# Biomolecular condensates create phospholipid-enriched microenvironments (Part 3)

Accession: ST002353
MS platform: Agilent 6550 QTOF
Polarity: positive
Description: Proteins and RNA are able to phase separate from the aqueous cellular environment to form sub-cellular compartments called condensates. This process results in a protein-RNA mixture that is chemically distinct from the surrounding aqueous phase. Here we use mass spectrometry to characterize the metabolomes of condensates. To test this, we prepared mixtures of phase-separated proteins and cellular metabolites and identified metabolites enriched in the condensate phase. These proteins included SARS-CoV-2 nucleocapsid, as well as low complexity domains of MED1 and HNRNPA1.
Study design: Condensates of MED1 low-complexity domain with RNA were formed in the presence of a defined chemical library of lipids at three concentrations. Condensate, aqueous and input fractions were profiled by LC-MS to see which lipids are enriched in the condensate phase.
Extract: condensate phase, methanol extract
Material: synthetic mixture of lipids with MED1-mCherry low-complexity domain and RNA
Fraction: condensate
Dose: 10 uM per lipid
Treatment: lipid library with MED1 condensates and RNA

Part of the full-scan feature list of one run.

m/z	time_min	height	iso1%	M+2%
265.213	18.07	2.2e3	-	-
192.103	18.07	1.7e3	-	-
332.184	18.09	1.9e4	23	-
327.262	18.09	6.2e3	-	-
349.271	18.09	3.8e3	-	-
567.015	18.09	3.3e3	-	-
162.941	18.09	2.9e3	-	-
353.304	18.09	2.3e3	-	-
379.281	18.09	2.3e3	-	-
361.270	18.09	1.7e3	-	-
240.919	18.10	7.9e3	-	-
291.194	18.10	4.4e3	-	-
305.209	18.10	3.3e3	-	-
341.243	18.10	3.2e3	-	-
197.117	18.10	2.3e3	-	-
597.011	18.10	2.2e3	-	-
76.997	18.12	1.4e4	-	-
199.174	18.12	9.0e3	-	-
718.083	18.12	4.7e3	-	-
249.148	18.12	3.7e3	-	-
207.137	18.12	2.5e3	-	-
328.287	18.12	2.2e3	-	-
129.066	18.12	2.2e3	-	-
329.244	18.14	5.9e3	-	-
304.965	18.14	5.0e3	-	-
308.991	18.14	2.7e3	-	-
636.941	18.14	2.7e3	-	-
377.219	18.14	2.5e3	-	-
230.176	18.14	2.4e3	-	-
308.225	18.14	1.9e3	-	-
272.227	18.14	1.8e3	-	-
347.183	18.15	2.2e4	26	-
761.044	18.15	1.0e4	-	-
278.903	18.15	8.9e3	-	-
345.168	18.15	3.7e3	-	-
404.011	18.15	3.3e3	-	-
355.330	18.15	3.0e3	-	-
372.319	18.15	2.4e3	-	-
183.970	18.15	2.3e3	-	-
266.178	18.15	2.2e3	-	-
